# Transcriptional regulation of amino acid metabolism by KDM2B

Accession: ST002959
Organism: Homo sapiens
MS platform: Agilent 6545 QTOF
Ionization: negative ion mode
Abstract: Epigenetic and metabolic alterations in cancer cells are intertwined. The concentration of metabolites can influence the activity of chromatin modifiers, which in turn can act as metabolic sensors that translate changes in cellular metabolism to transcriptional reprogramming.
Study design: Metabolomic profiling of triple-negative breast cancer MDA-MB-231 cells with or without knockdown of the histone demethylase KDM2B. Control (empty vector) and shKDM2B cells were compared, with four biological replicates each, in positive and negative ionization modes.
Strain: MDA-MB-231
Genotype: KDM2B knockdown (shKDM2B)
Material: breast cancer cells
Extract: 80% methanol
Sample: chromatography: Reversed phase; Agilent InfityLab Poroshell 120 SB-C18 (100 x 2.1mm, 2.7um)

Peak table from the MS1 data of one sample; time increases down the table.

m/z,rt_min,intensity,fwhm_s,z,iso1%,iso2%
335.073,16.28,6.5e4,155,-,-,-
301.238,16.28,3.7e4,8,-,-,-
206.050,16.29,1.0e5,18,-,-,-
451.038,16.30,3.6e4,5,-,-,-
517.129,16.32,6.4e4,7,1,40,-
467.015,16.32,3.5e4,11,-,-,-
379.216,16.33,3.7e4,8,-,-,-
512.299,16.35,3.8e4,4,-,-,-
291.008,16.39,1.3e5,7,-,-,-
145.028,16.39,9.3e4,12,-,-,-
313.158,16.39,8.3e4,10,1,20,-
305.176,16.40,6.0e4,9,-,-,-
160.975,16.40,4.2e4,6,-,-,-
413.005,16.42,3.5e4,7,-,-,-
206.017,16.45,9.2e4,3,-,-,-
146.011,16.46,5.0e4,126,-,-,-
397.139,16.48,8.5e4,8,1,29,-
247.028,16.49,2.2e5,214,-,-,-
311.223,16.49,1.5e5,5,1,19,-
305.187,16.49,4.9e4,87,1,33,-
403.021,16.49,3.6e4,29,-,-,-
467.015,16.50,3.4e4,13,-,-,-
129.020,16.51,6.2e4,141,-,-,-
365.141,16.51,3.5e4,15,-,-,-
255.196,16.51,1.6e5,4,1,16,-
483.109,16.51,9.7e4,4,1,37,-
283.228,16.51,8.4e4,6,1,18,-
315.218,16.51,5.4e4,4,-,-,-
501.037,16.51,3.3e4,11,-,-,-
299.223,16.54,2.0e5,4,1,20,-
416.338,16.55,4.6e4,3,-,-,-
437.292,16.55,4.3e4,3,1,35,-
397.011,16.55,3.4e4,7,-,-,-
161.023,16.56,5.3e4,11,-,-,-
201.022,16.56,5.3e4,290,-,-,-
315.254,16.58,4.9e4,5,-,-,-
160.975,16.58,4.4e4,4,-,-,-
291.066,16.59,1.4e5,11,-,-,-
512.300,16.60,3.8e4,5,-,-,-
451.039,16.60,3.6e4,14,-,-,-
